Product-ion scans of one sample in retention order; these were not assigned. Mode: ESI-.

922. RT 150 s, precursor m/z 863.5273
[60.9352,609];
[67.0973,537];
[87.8851,559];
[107.0095,480];
[139.0510,512];
[213.0142,995];
[241.2448,581];
[289.3071,598];
[435.0165,1000];
[748.5058,591]

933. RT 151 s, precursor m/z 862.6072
[155.9785,899];
[193.8113,763];
[200.7850,855];
[213.0152,1000];
[302.1911,954]

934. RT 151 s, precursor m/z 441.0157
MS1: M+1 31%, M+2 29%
[95.9175,59];
[302.1953,73];
[341.1236,53];
[421.0049,64];
[441.0159,1000]

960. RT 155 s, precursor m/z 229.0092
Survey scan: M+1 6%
[215.1843,7];
[229.0091,1000]

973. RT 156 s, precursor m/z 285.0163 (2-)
[60.6869,81];
[61.5422,90];
[134.7304,71];
[136.8278,72];
[216.9882,148];
[217.4538,154];
[231.6515,72];
[244.9827,150];
[257.0211,1000];
[264.9887,323]

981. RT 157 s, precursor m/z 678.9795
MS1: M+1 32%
[62.9280,286];
[62.9317,289];
[134.9482,250];
[160.8553,229];
[166.9918,1000];
[197.9465,267];
[217.2629,394];
[474.4933,309];
[502.7307,298];
[678.9733,354]

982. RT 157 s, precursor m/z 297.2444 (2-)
[75.5636,35];
[155.1070,48];
[183.0125,103];
[217.2615,120];
[248.9964,65];
[250.7719,39];
[256.9848,124];
[276.9908,109];
[279.2343,147];
[297.2433,1000]

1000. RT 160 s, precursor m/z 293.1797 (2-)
[60.6924,20];
[92.9944,20];
[96.9590,545];
[193.1600,20];
[217.3224,28];
[217.3468,25];
[229.0287,28];
[252.9877,28];
[272.9967,38];
[293.1793,1000]

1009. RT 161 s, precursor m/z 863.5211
[208.1259,267];
[213.0145,590];
[217.1977,1000];
[245.3067,270];
[254.0066,245];
[748.1987,292]

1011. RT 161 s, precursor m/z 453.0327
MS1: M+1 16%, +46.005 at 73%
[60.9019,149];
[143.0108,275];
[165.0386,83];
[213.0144,559];
[215.1133,192];
[215.1384,539];
[358.7683,91];
[407.0704,90];
[453.0351,1000]

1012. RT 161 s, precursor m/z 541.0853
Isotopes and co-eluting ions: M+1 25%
[60.8996,260];
[196.9314,117];
[213.0142,577];
[215.1196,1000];
[287.0268,146];
[302.2337,250];
[497.0970,685]

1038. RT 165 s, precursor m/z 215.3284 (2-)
[116.9940,197];
[120.8915,200];
[122.8932,759];
[125.8724,977];
[128.9950,412];
[157.8615,406];
[166.9916,624];
[186.8972,601];
[194.9871,1000];
[218.9665,391]

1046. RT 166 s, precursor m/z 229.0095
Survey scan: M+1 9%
[229.0094,1000]

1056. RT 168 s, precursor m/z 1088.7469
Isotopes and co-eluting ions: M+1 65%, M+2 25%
[143.1169,620];
[155.0822,1000];
[186.1251,760];
[197.1279,875];
[256.2007,644];
[357.3351,446];
[552.5259,435];
[893.6137,532];
[1031.9712,488];
[1088.7347,596]

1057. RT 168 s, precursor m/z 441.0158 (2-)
[55.9852,47];
[60.8112,108];
[73.3930,51];
[138.5890,52];
[154.1690,56];
[215.6903,184];
[215.7167,178];
[441.0160,1000]

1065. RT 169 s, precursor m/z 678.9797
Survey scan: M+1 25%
[60.9848,423];
[166.9920,1000];
[259.8883,221];
[302.1919,421];
[513.7493,239];
[660.2384,260];
[678.9835,332]

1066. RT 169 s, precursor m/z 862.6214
[60.9829,1000];
[88.9955,372];
[152.1840,338];
[175.8118,341];
[213.0146,569];
[348.1514,314];
[533.9316,372];
[729.2911,357]

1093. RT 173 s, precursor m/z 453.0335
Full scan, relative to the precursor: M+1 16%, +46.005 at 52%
[60.9861,152];
[111.0806,133];
[143.0111,216];
[145.9339,88];
[152.8694,103];
[207.8146,94];
[213.0149,471];
[365.6561,98];
[392.9875,94];
[453.0339,1000]

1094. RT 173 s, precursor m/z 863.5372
[60.9835,668];
[141.0674,364];
[213.0144,1000];
[248.2680,302];
[302.1855,588]

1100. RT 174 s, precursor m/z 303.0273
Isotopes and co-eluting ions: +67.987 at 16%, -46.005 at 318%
[60.9004,274];
[121.9434,120];
[150.0967,126];
[215.1153,709];
[215.1402,277];
[216.9903,292];
[254.9862,148];
[257.0222,1000];
[282.9796,192]

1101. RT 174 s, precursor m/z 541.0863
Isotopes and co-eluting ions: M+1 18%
[60.9846,228];
[60.9877,317];
[90.9848,148];
[182.2034,158];
[195.0233,203];
[213.0141,658];
[255.2342,646];
[302.2350,309];
[377.3972,146];
[497.0980,1000]

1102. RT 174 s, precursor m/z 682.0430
[54.0572,409];
[349.9174,426];
[444.7040,466];
[453.0334,1000];
[682.0372,501]

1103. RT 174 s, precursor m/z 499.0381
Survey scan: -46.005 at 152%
[84.9192,256];
[107.1307,267];
[190.8914,285];
[198.8219,307];
[213.0136,462];
[238.1301,327];
[320.8082,268];
[453.0324,1000]

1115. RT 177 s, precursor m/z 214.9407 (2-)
[61.9871,170];
[112.9843,198];
[122.8932,896];
[125.8720,438];
[128.9947,162];
[166.9914,397];
[186.8974,1000];
[194.9868,535];
[195.0062,244];
[218.9740,387]

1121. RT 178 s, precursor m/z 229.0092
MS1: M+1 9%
[229.0091,1000]

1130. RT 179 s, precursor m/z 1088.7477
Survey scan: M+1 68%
[143.1182,526];
[144.1892,477];
[155.0821,569];
[197.1292,1000];
[252.2171,440];
[256.2033,558];
[276.9167,598];
[308.6631,504];
[324.3814,479];
[1088.7368,515]

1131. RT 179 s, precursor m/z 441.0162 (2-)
[56.2764,55];
[59.9624,49];
[60.8128,90];
[118.8962,57];
[186.0199,61];
[215.6891,202];
[215.7144,124];
[303.1900,68];
[441.0169,1000]

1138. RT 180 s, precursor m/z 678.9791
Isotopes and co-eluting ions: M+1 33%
[60.9840,461];
[166.9921,1000];
[302.1915,359];
[353.9222,236];
[646.9455,205]

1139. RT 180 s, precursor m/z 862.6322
[63.0471,464];
[117.8667,509];
[213.0145,1000];
[558.8053,461]

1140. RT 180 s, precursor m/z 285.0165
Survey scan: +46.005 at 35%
[73.0489,80];
[216.9889,125];
[244.9844,190];
[257.0223,1000];
[264.9904,241]

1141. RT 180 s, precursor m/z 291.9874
[57.0186,30];
[77.9644,47];
[127.8791,31];
[128.9435,30];
[228.0252,1000];
[228.0511,51];
[291.9875,979]

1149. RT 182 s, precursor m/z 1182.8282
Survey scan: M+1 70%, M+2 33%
[157.9746,136];
[214.9675,1000];
[214.9921,238];
[275.0412,144];
[1074.4017,173]

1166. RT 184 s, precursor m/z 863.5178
[60.9254,338];
[60.9283,202];
[131.1664,163];
[213.0143,538];
[215.0165,1000];
[215.0421,301];
[251.0939,137];
[698.6519,170];
[733.4900,164]

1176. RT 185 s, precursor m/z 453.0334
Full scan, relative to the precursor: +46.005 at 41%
[143.0110,262];
[213.0140,467];
[453.0346,1000]

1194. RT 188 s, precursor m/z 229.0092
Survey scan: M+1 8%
[229.0094,1000]

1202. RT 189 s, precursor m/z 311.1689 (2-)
[60.7289,16];
[183.0115,83];
[210.9677,11];
[216.7079,32];
[250.9921,13];
[256.2014,12];
[271.0003,13];
[290.9829,50];
[293.2096,11];
[311.1689,1000]

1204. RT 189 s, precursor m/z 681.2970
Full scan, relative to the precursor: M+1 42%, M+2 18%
[56.0450,421];
[60.9830,1000];
[78.9578,846];
[139.8910,389];
[213.0120,430];
[499.7183,482];
[500.3015,552]

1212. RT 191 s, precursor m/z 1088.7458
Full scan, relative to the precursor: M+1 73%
[142.1859,341];
[143.1181,883];
[155.0821,678];
[186.1238,469];
[197.1299,1000];
[214.8464,431];
[256.2041,465];
[572.2277,374];
[735.4901,369];
[983.1096,434]

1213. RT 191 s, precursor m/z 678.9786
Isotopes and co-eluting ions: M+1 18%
[56.8936,304];
[60.9842,695];
[166.9915,1000];
[239.9126,282];
[434.0016,295]

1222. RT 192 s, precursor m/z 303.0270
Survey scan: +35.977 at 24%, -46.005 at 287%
[60.9885,242];
[65.0665,132];
[173.7868,115];
[216.9888,324];
[257.0216,1000];
[262.9916,155];
[282.9787,233]

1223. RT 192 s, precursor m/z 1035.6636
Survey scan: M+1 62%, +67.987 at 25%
[151.9684,155];
[183.1655,141];
[255.2337,1000];
[480.3100,452];
[531.2933,151];
[578.7048,157]

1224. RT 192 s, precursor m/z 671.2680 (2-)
[60.9850,831];
[94.4301,470];
[118.0235,494];
[143.6132,496];
[190.5650,636];
[226.3425,511];
[270.3232,519];
[302.1873,1000];
[337.1812,556]

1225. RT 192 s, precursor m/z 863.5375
[60.9840,1000];
[64.0835,472];
[99.1216,399];
[213.0139,843];
[284.9015,424];
[363.8657,506];
[523.9429,475]

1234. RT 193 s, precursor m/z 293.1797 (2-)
[60.9716,19];
[92.9945,19];
[96.9590,561];
[193.1585,27];
[214.8699,21];
[214.8950,78];
[229.0284,43];
[252.9897,29];
[272.9954,34];
[293.1794,1000]

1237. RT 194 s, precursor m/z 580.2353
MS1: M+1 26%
[60.9387,187];
[78.9578,1000];
[210.0534,303];
[214.9651,733];
[224.0678,380];
[255.2317,116];
[302.1908,145];
[314.0079,123];
[367.0368,100];
[536.2432,306]

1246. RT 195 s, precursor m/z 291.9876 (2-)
[60.6930,47];
[61.1298,28];
[217.3436,87];
[228.0250,1000];
[291.9872,971]

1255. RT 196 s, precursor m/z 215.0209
[60.9327,259];
[96.9590,160];
[116.9946,191];
[120.8920,163];
[122.8931,162];
[125.8725,200];
[128.9953,319];
[166.9919,542];
[194.9869,1000];
[195.0057,235]

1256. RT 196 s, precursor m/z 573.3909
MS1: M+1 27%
[57.8826,74];
[60.8760,144];
[78.3590,79];
[137.3049,76];
[215.2574,625];
[248.3939,78];
[288.2924,1000];
[466.6306,90];
[513.3670,123]

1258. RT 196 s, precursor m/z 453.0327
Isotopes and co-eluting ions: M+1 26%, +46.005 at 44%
[143.0106,331];
[155.9998,91];
[213.0138,458];
[215.8710,101];
[255.2331,130];
[302.2272,98];
[311.2958,90];
[333.8594,104];
[418.0150,99];
[453.0351,1000]

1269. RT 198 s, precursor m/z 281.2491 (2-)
[60.9861,44];
[68.8562,21];
[103.5976,22];
[106.4079,23];
[194.9876,35];
[232.9834,35];
[240.9889,167];
[244.3911,24];
[260.9964,87];
[281.2489,1000]

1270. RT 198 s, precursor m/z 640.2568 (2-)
[59.1902,435];
[60.9839,1000];
[78.9580,953];
[81.1307,418];
[153.2256,390];
[157.3960,415];
[224.0701,390];
[358.8279,433];
[416.5963,415];
[536.2386,730]

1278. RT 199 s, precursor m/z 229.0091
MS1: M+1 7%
[229.0091,1000]

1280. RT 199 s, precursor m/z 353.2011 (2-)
[60.9023,105];
[70.9735,52];
[96.9589,390];
[149.5611,55];
[157.4727,49];
[215.1245,389];
[236.5709,51];
[325.6114,53];
[332.9780,86];
[353.2001,1000]

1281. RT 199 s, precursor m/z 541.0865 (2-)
[78.9579,55];
[152.9950,25];
[168.0425,24];
[224.0693,99];
[242.0800,20];
[255.2329,1000];
[256.2362,206];
[480.3097,142];
[481.3130,53];
[497.0947,21]

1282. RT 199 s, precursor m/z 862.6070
[60.9826,1000];
[60.9857,675];
[140.1682,492];
[213.0150,588];
[302.2354,755];
[419.7210,592]

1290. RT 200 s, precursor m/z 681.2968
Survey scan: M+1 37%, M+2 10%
[67.0357,221];
[78.9579,1000];
[157.1468,205];
[217.0625,713];
[239.8051,280];
[425.8418,222];
[653.2924,304];
[681.2929,484]

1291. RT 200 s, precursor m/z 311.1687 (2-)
[60.8220,17];
[72.1886,12];
[123.5686,12];
[183.0116,109];
[215.6284,73];
[250.9913,16];
[271.0010,16];
[290.9826,66];
[302.1904,16];
[311.1687,1000]

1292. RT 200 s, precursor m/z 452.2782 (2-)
[60.7300,66];
[78.9577,69];
[143.0106,66];
[173.0754,44];
[196.0365,94];
[213.0139,118];
[216.6850,68];
[216.7100,111];
[255.2329,1000];
[329.1044,45]

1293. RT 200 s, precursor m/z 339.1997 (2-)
[60.8509,33];
[115.1280,25];
[136.6167,25];
[155.8053,22];
[182.1539,26];
[183.0115,93];
[215.4126,173];
[312.9774,26];
[318.9807,52];
[339.1997,1000]

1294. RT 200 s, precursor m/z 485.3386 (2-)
[59.1169,70];
[60.8496,136];
[83.4354,83];
[144.4287,84];
[215.4009,576];
[226.3845,90];
[288.2923,1000];
[302.1938,115]

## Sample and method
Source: Mus musculus
MS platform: Thermo Q Exactive HF-X Orbitrap
Material: liver
Extract: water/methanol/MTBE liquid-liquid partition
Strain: C57BL/6J
Genotype: wild type
Method: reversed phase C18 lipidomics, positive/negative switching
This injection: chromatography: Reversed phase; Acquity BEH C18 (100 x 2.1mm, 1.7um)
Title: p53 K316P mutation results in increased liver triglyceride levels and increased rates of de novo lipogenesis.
